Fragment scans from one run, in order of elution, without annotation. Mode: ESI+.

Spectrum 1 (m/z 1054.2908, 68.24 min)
strong (>30%): 149.045 221.084 225.043 281.051 299.061 341.017 355.069 359.028 415.036
medium (5-30%): 147.066 207.032 239.095 266.999 285.009

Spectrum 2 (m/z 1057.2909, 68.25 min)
strong (>30%): 147.066 149.045 221.084 222.085 225.043 281.051 282.051 299.061 341.017 342.018 355.069 356.070 357.067 359.028

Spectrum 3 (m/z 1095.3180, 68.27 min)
strong (>30%): 490.507 1034.237 1036.058 1036.978 1078.122 1079.168
medium (5-30%): 390.073 1001.878 1022.396 1035.144 1037.847 1051.009 1061.129 1066.719

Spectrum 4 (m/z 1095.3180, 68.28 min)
strong (>30%): 490.377 1076.939 1077.868
medium (5-30%): 388.129 392.379 491.281 518.346 552.717 1034.427 1035.474 1036.516 1037.510 1051.380 1059.573

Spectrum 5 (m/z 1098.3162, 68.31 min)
strong (>30%): 1038.536 1039.490 1040.966 1080.115 1081.240
medium (5-30%): 574.915 772.429 830.027 879.952 897.859 1033.057 1037.574 1057.251 1062.460

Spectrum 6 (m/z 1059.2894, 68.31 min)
strong (>30%): 149.045 221.084 222.085 223.081 225.043 281.051 282.052 283.048 341.017 343.015 355.069 356.070 357.067 358.068

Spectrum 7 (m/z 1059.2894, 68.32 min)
strong (>30%): 281.019 283.021 355.091 356.072 357.080 358.069 431.120 432.092 505.174 506.163
medium (5-30%): 282.024 359.071 429.127 430.125

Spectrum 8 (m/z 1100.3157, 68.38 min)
strong (>30%): 490.357 1015.570 1040.080 1041.172 1082.175 1083.213
medium (5-30%): 548.722 552.817 808.751 842.973 1012.055 1026.204 1042.051 1065.081

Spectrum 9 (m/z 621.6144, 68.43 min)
strong (>30%): 435.508 565.361 602.772 603.651 604.600
medium (5-30%): 225.174 239.223 323.363 351.403 365.365 379.418 509.337 561.544 579.697

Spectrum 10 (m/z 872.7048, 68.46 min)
strong (>30%): 184.002
medium (5-30%): 543.529 544.529 589.585 617.641 618.660 643.588 644.599 671.633 687.710 813.753 853.924 854.922 855.705

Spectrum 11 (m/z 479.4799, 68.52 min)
strong (>30%): 425.441
medium (5-30%): 405.441 407.469 426.452 461.383
weak (<5%): 177.120 209.189 269.240 279.255 389.467 419.321 421.235 443.354 462.363

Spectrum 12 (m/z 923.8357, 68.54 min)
strong (>30%): 184.073
medium (5-30%): 185.077 553.611 554.610
weak (<5%): 109.100 123.116 125.000 128.107 146.982 552.606 641.140 641.518 779.608 905.870

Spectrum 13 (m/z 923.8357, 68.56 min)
strong (>30%): 552.668 553.624 641.214 838.679 863.592 864.735 865.831 905.155 906.005 906.929
medium (5-30%): 554.738 639.769 738.622 835.794

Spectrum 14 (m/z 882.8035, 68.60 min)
strong (>30%): 183.999
medium (5-30%): 441.384 504.415 507.562 719.839 777.832 795.646 797.846 822.681 823.784 824.770 864.005 865.014 865.979

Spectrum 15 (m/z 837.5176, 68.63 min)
strong (>30%): 445.513 463.476
medium (5-30%): 339.969 778.694 819.914 820.539
weak (<5%): 305.303 319.316 333.341 347.342 375.452 777.609 793.759 818.786

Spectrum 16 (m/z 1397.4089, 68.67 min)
strong (>30%): 237.079
medium (5-30%): 207.069 223.064 238.079
weak (<5%): 149.045 163.061 221.084 225.044 281.051 311.099 355.068 583.353 848.492 1257.749

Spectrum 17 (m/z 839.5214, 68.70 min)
strong (>30%): 445.524 446.549 447.499 464.561 465.532 779.664 780.726 792.632 822.735
medium (5-30%): 339.987 564.716 762.604 795.564 821.794

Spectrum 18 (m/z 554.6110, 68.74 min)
strong (>30%): 296.331 297.334 535.601 554.614
medium (5-30%): 298.338 300.326 301.329 536.604
weak (<5%): 268.300 269.303 282.316 283.319 324.363 325.366

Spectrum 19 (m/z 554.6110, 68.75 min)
strong (>30%): 297.449 535.766
medium (5-30%): 296.481

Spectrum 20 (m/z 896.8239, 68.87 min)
strong (>30%): 184.073
medium (5-30%): 95.085 124.999 146.981 207.998
weak (<5%): 93.070 109.101 111.117 120.966 121.101 123.117 135.116 185.077 837.834

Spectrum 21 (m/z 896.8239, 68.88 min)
strong (>30%): 837.697 879.148 879.834
medium (5-30%): 479.512 548.511 549.608 599.577 624.628 625.650 641.567 811.764 836.490 838.740 878.329

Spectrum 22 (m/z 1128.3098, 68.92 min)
strong (>30%): 149.045 221.084 225.043 281.051 285.009 299.061 341.017 342.017 355.069 356.070 359.028
medium (5-30%): 147.065 207.032 239.095

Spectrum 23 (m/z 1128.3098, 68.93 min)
strong (>30%): 149.045 221.084 225.042 281.051 285.009 299.061 341.017 355.069 359.028
medium (5-30%): 207.032 239.095 266.999 400.984 415.036

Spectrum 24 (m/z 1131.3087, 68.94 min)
strong (>30%): 147.065 149.045 221.084 222.085 225.043 281.051 282.051 299.061 341.017 342.018 343.015 355.069 356.070 357.067

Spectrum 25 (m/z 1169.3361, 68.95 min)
strong (>30%): 532.630 1094.376 1110.320 1134.453 1152.353 1153.270
medium (5-30%): 559.807 698.055 839.865 1091.219 1096.131 1098.157 1113.152 1114.348

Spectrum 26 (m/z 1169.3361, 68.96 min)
strong (>30%): 1109.043 1151.073 1152.073
medium (5-30%): 558.656 586.500 713.762 1084.319 1095.131 1096.120 1107.219 1109.874 1111.028 1133.057 1152.966

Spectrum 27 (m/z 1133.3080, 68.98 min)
strong (>30%): 149.045 221.084 222.085 223.080 225.042 281.051 282.051 283.048 341.017 342.018 343.015 355.069 356.070 357.067

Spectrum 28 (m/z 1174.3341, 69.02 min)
strong (>30%): 566.653 608.828
medium (5-30%): 530.536 552.744 554.562 590.435 622.857 853.817 918.995 1089.716 1114.233 1116.791 1156.158 1157.311

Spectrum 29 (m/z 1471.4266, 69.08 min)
strong (>30%): 1423.311
medium (5-30%): 853.585 871.657 877.535 879.571 897.576 1422.282
weak (<5%): 851.632 880.612 899.623 1126.409 1199.850 1201.440 1454.378

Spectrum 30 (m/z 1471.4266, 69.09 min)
strong (>30%): 1422.364
medium (5-30%): 871.600 877.551 897.559 1199.857 1421.235
weak (<5%): 601.674 865.612 870.821 879.566 1126.440 1200.489 1215.862 1408.293

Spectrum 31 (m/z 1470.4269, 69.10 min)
strong (>30%): 1421.363
medium (5-30%): 1199.323 1420.360 1452.512
weak (<5%): 849.543 876.693 877.814 897.699 903.647 977.207 1125.426 1215.812 1246.308 1410.829

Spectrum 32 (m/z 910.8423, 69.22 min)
strong (>30%): 184.073
medium (5-30%): 185.077
weak (<5%): 109.101 124.999 146.982 186.077 283.018 479.483 504.345 766.583 793.601 850.881 852.690 892.881

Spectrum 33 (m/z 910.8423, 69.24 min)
strong (>30%): 581.596 634.642 635.647 852.932 893.000 893.804
medium (5-30%): 469.371 479.514 507.584 580.540 633.624 735.706 850.726 892.220

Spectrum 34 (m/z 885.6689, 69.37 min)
strong (>30%): 885.673
medium (5-30%): 184.073
weak (<5%): 185.077 272.102

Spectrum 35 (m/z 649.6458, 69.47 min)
strong (>30%): 169.048 183.192 197.205 211.167 239.224 253.189 267.254 297.245 337.351 375.387 393.417 407.494 607.676 631.538

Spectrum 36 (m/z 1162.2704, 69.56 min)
strong (>30%): 580.638 581.642 582.645
medium (5-30%): 583.647
weak (<5%): 296.331 297.334 324.362 325.366 562.628 563.632 564.636

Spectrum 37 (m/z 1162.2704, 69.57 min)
strong (>30%): 581.156 581.899 582.603
weak (<5%): 563.785 583.591

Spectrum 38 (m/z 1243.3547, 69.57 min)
strong (>30%): 580.898 664.925
medium (5-30%): 662.818 810.540 926.844 1128.354 1174.886 1184.398 1185.176 1186.699 1189.311 1208.362 1226.216 1227.228

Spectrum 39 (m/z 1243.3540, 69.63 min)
strong (>30%): 580.685 607.611 662.762 663.745 875.703 904.955 944.737 989.857 1183.229 1200.904 1216.055 1224.976 1225.604 1226.271

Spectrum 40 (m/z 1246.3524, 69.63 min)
strong (>30%): 665.910 666.912 1228.306 1246.346
medium (5-30%): 582.014 661.812 664.687 686.163 1016.398 1186.110 1187.257 1210.095 1223.892 1229.293

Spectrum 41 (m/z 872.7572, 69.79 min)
strong (>30%): 549.628 550.625 551.616 573.626 601.644 855.859
medium (5-30%): 524.606 575.614 598.619 599.627 603.657 626.649 627.651 855.036

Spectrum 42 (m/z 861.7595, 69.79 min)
strong (>30%): 184.073
medium (5-30%): 185.077 186.078
weak (<5%): 95.085 109.101 121.102 125.000 135.117 187.081 266.987 313.252 565.884 569.745 843.900

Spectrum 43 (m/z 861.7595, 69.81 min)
strong (>30%): 184.037 801.707 843.954 844.837
medium (5-30%): 549.566 551.560 563.599 564.584 578.640 579.660 588.669 605.614 825.738 843.119

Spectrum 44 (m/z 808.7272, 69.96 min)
strong (>30%): 509.581 535.582 537.553 549.582 563.553 577.592
medium (5-30%): 495.558 521.560 523.559 591.590 791.797
weak (<5%): 367.403 479.576 749.597

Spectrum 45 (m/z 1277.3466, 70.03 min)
strong (>30%): 149.045 221.084 225.043 281.051 299.061 341.017 355.069 359.028
medium (5-30%): 147.065 207.031 239.094 285.009 356.069 415.037

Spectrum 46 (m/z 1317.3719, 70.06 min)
strong (>30%): 1300.274 1301.227
medium (5-30%): 924.178 1070.685 1109.246 1144.221 1158.021 1244.102 1258.202 1259.492 1261.520 1274.271 1275.202 1276.452

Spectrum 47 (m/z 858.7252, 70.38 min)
strong (>30%): 184.021
medium (5-30%): 840.956
weak (<5%): 184.989 574.649 576.735 594.663 601.798 602.740 603.661 717.878 798.909 799.853 839.979 841.864

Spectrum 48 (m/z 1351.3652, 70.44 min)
strong (>30%): 149.045 221.084 225.042 281.051 285.009 299.061 341.017 355.069 359.029
medium (5-30%): 147.066 207.032 239.095 282.050 342.017

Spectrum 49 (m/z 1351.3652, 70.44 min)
strong (>30%): 149.045 207.032 221.084 225.043 281.051 285.009 299.061 341.017 355.069 359.028
medium (5-30%): 147.065 239.094 266.999 400.983

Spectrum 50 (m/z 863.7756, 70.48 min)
strong (>30%): 313.252 327.024 462.037 533.474 551.488 555.969 579.255 583.702 659.207 663.176 702.918 744.747

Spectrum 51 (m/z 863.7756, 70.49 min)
strong (>30%): 313.299 533.585 551.553 563.646 564.563 569.611 589.581 590.632 607.612 845.289 846.104 846.894
medium (5-30%): 553.615 578.692

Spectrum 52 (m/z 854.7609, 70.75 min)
strong (>30%): 572.550 573.569 597.670 598.592 599.574 600.571 601.574
medium (5-30%): 510.600 571.567 574.566 575.556 626.602 796.706 837.841

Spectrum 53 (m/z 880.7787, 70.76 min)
strong (>30%): 597.551 598.569 599.567 600.566 624.583 625.566 626.567
medium (5-30%): 576.558 601.554 623.565 627.684 821.694 822.715 863.768

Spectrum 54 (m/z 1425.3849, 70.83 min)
strong (>30%): 147.065 149.045 207.032 221.084 225.043 266.999 281.051 285.009 299.061 341.017 355.069 359.028
medium (5-30%): 239.095 282.050

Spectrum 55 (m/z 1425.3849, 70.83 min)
strong (>30%): 149.045 207.032 221.084 225.043 266.999 281.051 285.010 299.061 341.017
medium (5-30%): 147.066 282.051 326.965 359.028 400.985

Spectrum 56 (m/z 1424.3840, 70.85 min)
strong (>30%): 341.010 355.072 429.108 503.135
medium (5-30%): 324.995 326.902 358.983 369.109 415.079
weak (<5%): 295.023 577.090 849.640 1169.090 1391.193

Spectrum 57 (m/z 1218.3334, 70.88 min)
strong (>30%): 609.112 609.824 610.612
weak (<5%): 590.962 591.983 611.673

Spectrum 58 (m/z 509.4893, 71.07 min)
strong (>30%): 281.232 450.999 491.141
medium (5-30%): 113.022 141.019 155.046 169.071 211.104 225.168 263.247 269.160 449.240 454.490 492.482

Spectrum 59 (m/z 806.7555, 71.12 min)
strong (>30%): 184.073 267.268
medium (5-30%): 185.077 268.271
weak (<5%): 95.086 142.122 186.077 217.122 239.238 240.241 431.969 535.471 539.607 549.479

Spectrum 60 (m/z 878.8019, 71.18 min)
strong (>30%): 577.782 578.715 579.629 604.699 605.660
medium (5-30%): 603.714 861.914
weak (<5%): 550.643 551.650 576.796 606.632 607.655 633.773 861.009

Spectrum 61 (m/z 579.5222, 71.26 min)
strong (>30%): 239.244 240.241 265.280 266.255
medium (5-30%): 135.073 137.083 247.257 248.252 267.240 313.295 314.303 321.328 322.322 504.592

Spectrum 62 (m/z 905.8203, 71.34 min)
strong (>30%): 604.672 605.649 606.625
medium (5-30%): 603.653 888.907
weak (<5%): 577.631 578.627 579.671 601.642 621.595 631.718 632.699 649.610 887.812

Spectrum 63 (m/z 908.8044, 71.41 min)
strong (>30%): 563.652 625.646 626.616
medium (5-30%): 603.675 609.648 623.620 627.639 651.666 891.854
weak (<5%): 597.606 599.627 604.671 635.599 649.611

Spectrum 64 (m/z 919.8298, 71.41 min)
strong (>30%): 807.675 863.737
medium (5-30%): 167.790 311.234 360.951 369.881 485.305 499.176 599.291 616.106 625.611 662.729 721.448

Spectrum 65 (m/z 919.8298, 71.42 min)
strong (>30%): 577.674 863.891 901.988
medium (5-30%): 590.756 591.701 603.684 635.525 636.630 637.643 649.604 663.512 859.741 901.175 903.017

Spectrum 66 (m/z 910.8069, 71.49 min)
strong (>30%): 184.073
medium (5-30%): 167.034 273.920 313.253 497.490 510.450 604.539 605.538 606.545 626.515 627.524 628.528 629.526 892.936

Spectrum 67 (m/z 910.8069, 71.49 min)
strong (>30%): 563.530 564.579 565.577 626.564 627.579 653.565 893.851
medium (5-30%): 610.572 611.644 625.582 628.623 651.636 652.588 893.006

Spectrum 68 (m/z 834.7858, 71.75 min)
strong (>30%): 184.073
medium (5-30%): 185.077 186.078
weak (<5%): 99.896 209.053 229.953 340.306 426.187 600.086 655.296 823.867

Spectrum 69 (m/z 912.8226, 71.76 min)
strong (>30%): 564.633 895.911
medium (5-30%): 315.348 563.644 565.620 579.613 612.671 613.650 627.634 628.640 653.697 655.633 893.979 894.943

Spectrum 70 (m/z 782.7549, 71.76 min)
strong (>30%): 184.073
medium (5-30%): 146.982 577.518 599.499 723.504
weak (<5%): 100.079 109.101 146.940 234.834 338.703 344.889 348.152 516.085 580.923

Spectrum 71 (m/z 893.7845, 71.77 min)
strong (>30%): 563.641 611.633
medium (5-30%): 313.266 579.662 591.675 592.670 593.660 594.669 605.678 606.670 637.660 651.651 653.641 875.947

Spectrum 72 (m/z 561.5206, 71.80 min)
strong (>30%): 289.319 307.333
medium (5-30%): 121.018 135.042 149.067 163.086 177.153 191.213 205.197 219.200 237.273 279.329 295.285 543.637

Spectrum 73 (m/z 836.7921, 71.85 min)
strong (>30%): 537.571 551.597 563.595 565.638 819.863
medium (5-30%): 535.668 536.602 538.682 549.603 562.720 564.713 577.600 591.724 818.904

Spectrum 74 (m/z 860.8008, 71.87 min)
strong (>30%): 184.073
medium (5-30%): 185.077 186.077
weak (<5%): 125.000 267.267 323.330

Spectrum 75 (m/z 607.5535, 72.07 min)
strong (>30%): 265.301 266.295 267.314 268.305 590.832
medium (5-30%): 247.295 248.298 293.344 294.357 321.380 322.373 341.384 342.389 532.671

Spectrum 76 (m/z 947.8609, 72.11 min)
strong (>30%): 603.669 605.604 619.735 663.627 664.708 887.926 891.899 930.052 931.036
medium (5-30%): 618.768 647.777 665.672 889.293 928.975

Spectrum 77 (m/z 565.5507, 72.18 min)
strong (>30%): 141.153 155.069 169.105 225.165 239.187 253.237 281.263 297.315 309.289 325.385 547.568
medium (5-30%): 263.232 308.362 548.474

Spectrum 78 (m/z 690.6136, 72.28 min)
strong (>30%): 184.073
medium (5-30%): 100.024 150.910 263.001 266.245 361.356 418.716 433.828 445.076 485.034 555.671 566.879 590.806 618.993

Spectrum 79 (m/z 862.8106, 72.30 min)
strong (>30%): 563.576 589.576 845.857
medium (5-30%): 577.561 578.669 579.579 591.613 603.564 604.596 605.604 845.042
weak (<5%): 240.238 617.773 843.826

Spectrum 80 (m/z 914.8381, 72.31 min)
strong (>30%): 897.953
medium (5-30%): 564.688 565.682 566.677 567.674 612.706 613.654 629.696 630.687 631.669 641.707 897.027
weak (<5%): 640.759 655.704

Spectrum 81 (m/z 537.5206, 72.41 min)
strong (>30%): 225.252 263.260 281.282 297.312
medium (5-30%): 113.081 123.089 127.034 137.123 141.040 155.135 165.214 169.150 239.199 519.933

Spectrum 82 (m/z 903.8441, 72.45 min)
strong (>30%): 603.619 604.625
medium (5-30%): 602.625 606.713 630.630 885.918 886.894
weak (<5%): 576.650 578.613 601.670 605.678 629.678 632.658 868.826

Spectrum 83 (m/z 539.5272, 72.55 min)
strong (>30%): 338.378 339.381
medium (5-30%): 95.085 127.170 229.162 300.323 301.330 408.456 409.459 451.507 533.568
weak (<5%): 98.134 143.181

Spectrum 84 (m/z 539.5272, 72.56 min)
strong (>30%): 300.321 301.337
medium (5-30%): 338.389 339.382
weak (<5%): 155.153 281.311 283.320 328.374 366.422 408.493 521.433 522.333

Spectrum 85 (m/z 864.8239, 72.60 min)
strong (>30%): 563.553 564.555 565.574 577.557 590.619 591.577 847.901
medium (5-30%): 551.529 566.607 567.637 579.665 589.608 605.593 847.207

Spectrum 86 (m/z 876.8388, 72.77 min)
strong (>30%): 577.574 603.616
medium (5-30%): 575.584 605.644 859.868
weak (<5%): 549.552 563.608 579.688 589.591 591.648 631.747 841.958 859.032

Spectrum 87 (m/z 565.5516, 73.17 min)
strong (>30%): 155.116 169.069 183.171 253.233 281.273 297.246 309.350
medium (5-30%): 123.139 127.074 141.165 197.244 239.127 547.591 548.474

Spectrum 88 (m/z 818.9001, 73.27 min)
strong (>30%): 818.905
medium (5-30%): 562.628
weak (<5%): 506.566 507.569 534.597 535.601 563.632 566.623 590.660 591.663 800.896 801.900 802.900

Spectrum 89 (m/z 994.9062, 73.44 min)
strong (>30%): 647.658 977.902
medium (5-30%): 611.543 648.675 649.706 695.768 721.739 977.035
weak (<5%): 625.535 626.643 645.815 673.698 693.652 735.724

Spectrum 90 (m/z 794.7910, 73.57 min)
strong (>30%): 184.073 353.341 479.481
medium (5-30%): 299.294 325.309 339.325 381.372 409.403 423.419 437.435 451.450 465.465 493.498 507.513

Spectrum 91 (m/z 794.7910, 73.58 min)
strong (>30%): 325.341 353.375 381.440 423.487 451.510 479.576 507.597
medium (5-30%): 339.375 395.452 409.467 437.492 465.551 493.584 535.611

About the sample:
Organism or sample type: Homo sapiens
Mass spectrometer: LTQ Orbitrap Velos
Study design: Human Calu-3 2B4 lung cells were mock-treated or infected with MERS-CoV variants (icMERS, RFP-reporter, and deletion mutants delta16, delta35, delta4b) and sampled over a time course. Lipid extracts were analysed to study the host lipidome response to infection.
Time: 7 hours
Treatment: MERS-CoV delta35 mutant infection
Method: lipidomics, positive mode
Material: Calu-3 2B4 cells
Study: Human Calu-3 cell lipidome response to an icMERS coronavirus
